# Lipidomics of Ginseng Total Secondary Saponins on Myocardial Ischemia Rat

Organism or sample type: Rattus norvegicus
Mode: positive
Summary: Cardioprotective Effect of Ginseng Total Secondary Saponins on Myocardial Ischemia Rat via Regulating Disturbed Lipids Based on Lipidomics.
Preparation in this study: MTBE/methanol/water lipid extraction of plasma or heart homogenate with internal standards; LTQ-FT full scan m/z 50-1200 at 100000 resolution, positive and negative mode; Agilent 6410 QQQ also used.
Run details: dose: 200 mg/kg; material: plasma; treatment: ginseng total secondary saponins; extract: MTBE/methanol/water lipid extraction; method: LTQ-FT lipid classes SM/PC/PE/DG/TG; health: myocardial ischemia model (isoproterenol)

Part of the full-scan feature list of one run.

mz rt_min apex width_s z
824.653 13.08 1.0e5 12 -
680.479 13.11 2.6e6 5 1
663.453 13.11 2.5e5 5 1
701.492 13.11 6.7e4 7 -
799.668 13.13 6.3e5 8 1
764.573 13.14 8.4e4 9 -
790.632 13.17 4.8e5 4 1
732.494 13.17 1.5e5 8 -
610.184 13.19 1.3e6 5 1
816.647 13.19 2.1e5 4 -
813.454 13.22 3.1e4 9 3
813.683 13.23 9.8e6 8 1
406.842 13.23 2.9e5 4 2
836.670 13.23 1.3e5 11 -
787.669 13.25 2.0e6 6 1
842.663 13.25 1.0e5 5 -
814.629 13.25 4.7e4 8 -
839.700 13.28 8.7e4 4 -
809.651 13.28 5.2e4 10 -
813.758 13.28 4.6e4 7 -
813.556 13.28 3.1e4 6 -
924.271 13.29 2.7e5 5 1
835.666 13.29 1.9e5 10 -
758.569 13.29 8.6e4 13 1
720.591 13.34 3.0e4 4 -
815.703 13.35 1.1e5 5 1
696.592 13.35 2.6e4 6 -
731.490 13.37 2.6e4 5 -
722.608 13.40 7.1e4 10 1
849.681 13.40 3.0e4 5 -
801.683 13.41 4.5e6 5 1
827.700 13.41 4.1e5 6 1
823.666 13.41 1.8e5 7 1
400.842 13.41 1.2e5 5 2
802.627 13.43 2.2e4 8 -
801.738 13.44 2.0e4 9 -
830.706 13.47 3.7e4 5 -
814.577 13.49 4.5e4 6 1
894.695 13.50 8.0e4 5 -
701.493 13.50 4.2e4 13 -
774.253 13.52 4.7e4 4 -
750.408 13.55 4.0e4 6 -
837.682 13.56 3.3e5 10 1
841.715 13.56 3.2e5 6 1
870.695 13.56 1.4e5 4 1
647.459 13.56 9.7e4 4 -
760.586 13.56 2.5e4 4 -
815.698 13.58 1.1e7 6 1
684.203 13.58 9.4e5 5 1
407.850 13.58 2.8e5 5 2
408.351 13.58 1.3e5 5 -
407.855 13.58 5.2e4 5 -
815.645 13.61 8.6e4 8 1
853.656 13.61 4.9e4 4 -
815.524 13.61 3.8e4 4 -
815.539 13.61 3.3e4 5 -
648.629 13.62 2.2e5 7 1
815.567 13.62 3.0e4 8 -
622.613 13.64 7.5e4 5 -
998.290 13.67 2.5e5 5 1
809.622 13.67 1.7e5 49 -
812.697 13.67 1.2e5 5 1
792.596 13.68 9.6e4 26 1
704.597 13.68 5.3e4 7 -
687.571 13.68 4.1e4 9 -
707.616 13.71 6.2e4 5 -
706.613 13.73 8.1e4 7 -
851.697 13.74 8.6e4 5 1
815.581 13.74 4.4e4 19 -
817.718 13.74 3.5e4 4 -
813.685 13.74 2.9e4 17 -
829.715 13.76 1.1e6 6 1
622.577 13.76 1.7e5 5 1
810.625 13.76 8.2e4 14 -
696.538 13.77 2.9e5 14 1
668.655 13.77 9.2e4 7 1
680.515 13.77 5.8e4 12 -
403.233 13.77 5.8e4 20 -
783.572 13.77 2.6e4 7 -
662.644 13.79 3.1e4 5 -
636.629 13.80 2.7e5 6 1
814.687 13.83 1.5e4 8 -
442.389 13.85 1.6e4 8 -
940.739 13.88 9.4e4 5 1
420.259 13.89 3.0e4 5 -
782.569 13.89 2.9e4 15 -
939.286 13.89 2.5e4 5 -
759.573 13.89 2.0e4 11 -
798.588 13.89 1.7e4 5 -
958.750 13.91 6.8e4 5 1
1016.771 13.93 4.5e4 4 -
966.755 13.94 3.1e5 6 1
848.272 13.94 3.7e4 5 1
843.731 13.99 1.3e5 6 1
676.660 13.99 3.7e4 5 -
650.644 14.00 1.3e6 5 1
812.655 14.00 2.7e5 5 1
672.626 14.00 1.2e5 6 1
632.634 14.00 5.9e4 5 -
706.613 14.00 4.8e4 9 1
